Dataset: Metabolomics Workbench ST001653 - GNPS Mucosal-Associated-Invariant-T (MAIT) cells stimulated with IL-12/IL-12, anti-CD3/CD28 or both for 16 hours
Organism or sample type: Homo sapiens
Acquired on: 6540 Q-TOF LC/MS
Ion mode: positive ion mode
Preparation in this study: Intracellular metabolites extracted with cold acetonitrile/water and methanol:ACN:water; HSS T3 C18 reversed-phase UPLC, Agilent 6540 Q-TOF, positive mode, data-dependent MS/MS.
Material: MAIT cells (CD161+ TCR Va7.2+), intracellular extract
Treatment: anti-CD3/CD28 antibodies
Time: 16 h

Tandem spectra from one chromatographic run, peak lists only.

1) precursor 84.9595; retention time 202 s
moz = [62.7852, 63.1855, 75.2090];
I = [143, 1000, 707];

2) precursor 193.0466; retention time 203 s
moz = [97.9678, 107.9564, 108.9586, 109.0032, 109.0176, 120.9527, 121.0000, 122.9690, 123.0269, 123.0653, 123.1388, 132.0673, 134.8902, 135.8913, 151.0599, 159.9677, 160.0004, 175.9158, 176.0135, 176.1063];
I = [519, 187, 1000, 61, 44, 765, 41, 415, 213, 93, 76, 150, 690, 763, 668, 579, 82, 344, 49, 66];

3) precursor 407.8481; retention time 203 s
moz = [72.9144, 134.0442, 134.0880, 148.0555, 162.0768, 162.1057, 162.1507, 178.0710, 230.8767, 230.9178, 230.9439, 232.0145, 239.8370, 244.8642, 244.9028, 257.1479, 281.1539, 282.1080, 312.8316, 330.7602, 339.8004, 360.6972, 368.0329, 378.8464, 381.7544, 384.7637];
I = [91, 875, 60, 468, 957, 131, 41, 650, 1000, 42, 42, 645, 451, 422, 55, 187, 67, 70, 511, 499, 144, 294, 160, 377, 260, 600];

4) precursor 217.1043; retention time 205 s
moz = [84.0774, 135.9050, 136.9222, 138.9099, 169.2180, 171.1476, 198.9301, 217.1015];
I = [98, 354, 333, 376, 135, 226, 1000, 735];

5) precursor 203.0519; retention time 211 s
moz = [63.0609, 84.9594, 118.0644, 118.0951, 118.9191, 121.0218, 121.0628, 121.0778, 142.9150, 191.8304];
I = [836, 796, 685, 104, 1000, 835, 50, 49, 920, 195];

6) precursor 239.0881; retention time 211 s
moz = [74.9280, 74.9512, 92.0072, 108.8505, 113.9605, 115.9090, 136.9309, 139.9631, 192.9457, 196.1103, 196.1498, 196.1671, 198.9292, 199.0768];
I = [630, 57, 52, 94, 945, 295, 485, 671, 779, 1000, 55, 45, 68, 223];

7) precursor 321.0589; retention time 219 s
moz = [98.9597, 109.0278, 135.0533, 135.9036, 136.0573, 137.0627, 153.9558, 155.0664, 205.7588, 210.8363, 211.0067, 213.1375, 236.9441, 278.8073, 287.8135, 312.8314, 312.8843];
I = [627, 452, 519, 137, 176, 296, 431, 486, 80, 589, 545, 40, 209, 333, 439, 1000, 86];

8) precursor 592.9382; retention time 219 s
moz = [136.0589, 177.8646, 232.0851, 374.1854, 388.7766, 407.8459, 426.0674, 455.1447, 461.8878, 463.9441, 467.2306, 471.1946, 476.7972, 515.6902, 552.9916, 560.3787, 560.6697, 560.9145, 561.9050, 562.9110, 574.7018, 584.7617];
I = [1000, 131, 483, 120, 423, 82, 42, 171, 293, 41, 76, 120, 447, 157, 94, 120, 83, 365, 340, 98, 108, 226];

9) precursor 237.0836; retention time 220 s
moz = [83.0915, 84.9602, 84.9829, 126.9822, 136.0748, 151.9239, 151.9626, 151.9802, 160.0426, 180.9175, 198.9346];
I = [149, 1000, 123, 157, 572, 934, 83, 55, 221, 259, 176];

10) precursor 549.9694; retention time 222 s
moz = [89.0612, 97.0263, 136.0598, 137.0650, 137.0946, 263.9800, 381.1926, 398.8952, 401.1232, 414.3449, 415.7315, 463.8539, 482.8638, 489.8401, 496.7501, 513.9417, 524.2177, 531.9601, 532.8450, 540.9244, 544.8163, 548.1609];
I = [323, 503, 1000, 441, 61, 185, 47, 53, 481, 652, 223, 54, 57, 61, 42, 302, 43, 179, 42, 221, 40, 40];

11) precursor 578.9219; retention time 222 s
moz = [85.0266, 141.8689, 164.0558, 164.0880, 178.0685, 228.0294, 250.1162, 281.0980, 291.1873, 324.2159, 330.2210, 345.4189, 371.1697, 404.9366, 414.7889, 431.8615, 446.8828, 463.9529, 475.9241, 480.3643, 480.4837, 489.6553, 505.8417, 506.6765, 506.7211, 520.7440, 560.9109];
I = [422, 88, 730, 101, 705, 116, 174, 73, 148, 125, 175, 336, 80, 80, 194, 195, 536, 110, 196, 182, 80, 285, 739, 1000, 145, 565, 888];

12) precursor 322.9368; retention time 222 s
moz = [91.8714, 112.0479, 136.0600, 178.0729, 208.8459, 211.9686, 261.8060, 265.0219, 269.0764, 286.8484, 286.8927, 288.9014];
I = [68, 437, 1000, 408, 232, 66, 78, 234, 142, 550, 55, 64];

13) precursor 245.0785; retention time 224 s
moz = [69.0686, 106.1023, 111.9121, 156.0620, 157.0143, 157.0623, 174.9474, 176.0368, 176.2061, 181.8911, 182.9424, 188.0684, 188.1109, 198.9265, 209.8543, 215.0859, 228.9129];
I = [89, 100, 72, 759, 941, 68, 390, 69, 109, 1000, 46, 880, 98, 817, 463, 296, 386];

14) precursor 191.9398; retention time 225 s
moz = [105.0671, 113.9636, 119.0328, 122.9662, 132.9675, 133.0278, 133.0628, 133.0956, 135.0456, 155.9904, 175.9210];
I = [410, 1000, 516, 665, 436, 182, 474, 51, 143, 102, 138];

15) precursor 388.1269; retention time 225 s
moz = [84.9586, 97.0279, 141.0472, 177.0314, 178.0678, 240.8802, 240.9205, 241.1270, 286.7815, 316.8528, 316.8893, 334.8200];
I = [1000, 982, 675, 432, 606, 899, 96, 49, 231, 782, 161, 423];

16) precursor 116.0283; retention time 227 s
moz = [70.0636, 72.9865, 86.0192, 88.0118, 90.9023, 90.9433];
I = [463, 802, 1000, 343, 808, 59];

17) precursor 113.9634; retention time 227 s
moz = [63.9956, 70.0657, 70.0974, 72.9367, 74.9303, 74.9627, 86.0169];
I = [69, 831, 71, 1000, 1000, 79, 408];

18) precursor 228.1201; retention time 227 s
moz = [81.0694, 112.8968, 112.9259, 112.9426, 113.9765, 137.9650, 141.0132, 156.8520, 156.8889, 156.9260, 228.1210];
I = [485, 1000, 112, 59, 182, 364, 402, 50, 472, 66, 353];

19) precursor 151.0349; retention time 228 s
moz = [66.0173, 67.0202, 67.9321, 68.9811, 69.9813, 70.9777, 91.0209, 104.9561, 107.0468, 111.0066];
I = [1000, 143, 277, 923, 480, 161, 159, 145, 82, 68];

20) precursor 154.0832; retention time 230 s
moz = [67.9328, 67.9508, 68.9409, 78.9960, 95.0602, 95.0866, 105.9582, 106.0019, 106.0197, 114.9311, 114.9689, 117.1179];
I = [335, 44, 441, 437, 421, 284, 1000, 44, 49, 711, 82, 69];

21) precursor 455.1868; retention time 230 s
moz = [137.0567, 233.0350, 264.3231, 283.8329, 283.8669, 294.7068, 312.9149, 312.9749, 313.0382, 375.7986, 378.7936, 395.8369, 398.7216, 398.8397, 410.0259, 420.6887, 455.1881];
I = [325, 136, 1000, 610, 55, 91, 265, 101, 245, 199, 901, 328, 634, 272, 120, 636, 784];

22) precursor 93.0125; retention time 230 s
moz = [60.9875, 67.9238];
I = [551, 1000];

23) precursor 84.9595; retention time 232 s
moz = [70.4915, 70.5226, 84.9591];
I = [1000, 49, 581];

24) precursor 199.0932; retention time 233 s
moz = [62.0580, 62.0801, 72.9381, 82.9438, 85.0633, 85.0983, 96.9619, 102.0883, 131.0404, 140.8592, 140.9602, 140.9835, 152.9597, 153.0240, 157.0699, 157.1920, 184.0730];
I = [1000, 63, 391, 197, 665, 57, 42, 384, 127, 68, 265, 49, 950, 42, 76, 134, 570];

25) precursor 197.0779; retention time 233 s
moz = [85.0919, 86.9991, 99.0458, 99.0788, 109.0908, 111.9674, 120.9482, 138.9641, 139.0035];
I = [115, 94, 127, 96, 90, 1000, 375, 618, 45];

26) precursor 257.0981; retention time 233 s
moz = [95.0597, 116.9262, 127.1211, 136.0592, 160.8360, 171.8717, 184.0138, 198.9308, 199.7924, 202.8784, 254.9285];
I = [214, 114, 123, 161, 131, 268, 49, 1000, 57, 194, 182];

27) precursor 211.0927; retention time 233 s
moz = [84.9565, 84.9956, 124.9699, 126.9829, 133.9126, 138.9638, 149.0887, 152.8349, 152.9740];
I = [632, 53, 632, 328, 396, 1000, 224, 117, 824];

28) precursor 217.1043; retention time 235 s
moz = [83.0505, 86.0956, 88.9791, 115.0042, 118.9181, 118.9361, 150.9866, 151.0091, 172.8568, 198.9286, 200.1289, 208.1564, 217.1021];
I = [710, 1000, 974, 938, 286, 153, 375, 119, 158, 616, 978, 113, 992];

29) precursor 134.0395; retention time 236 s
moz = [60.9854, 61.0064, 61.9443, 61.9581, 78.0335, 85.0586, 92.0239, 92.0629, 92.8987, 94.8978, 102.0463, 102.0594, 116.0677, 116.0972, 116.1289];
I = [958, 72, 408, 83, 504, 52, 1000, 40, 391, 530, 210, 117, 1000, 88, 41];

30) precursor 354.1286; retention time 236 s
moz = [63.0114, 85.0480, 85.0821, 101.0689, 108.0421, 117.9972, 136.0596, 186.0723, 261.8057, 296.7257, 297.8447, 301.8043, 320.8010, 320.9543, 351.7972];
I = [220, 1000, 54, 230, 962, 122, 305, 70, 469, 71, 110, 106, 275, 116, 116];
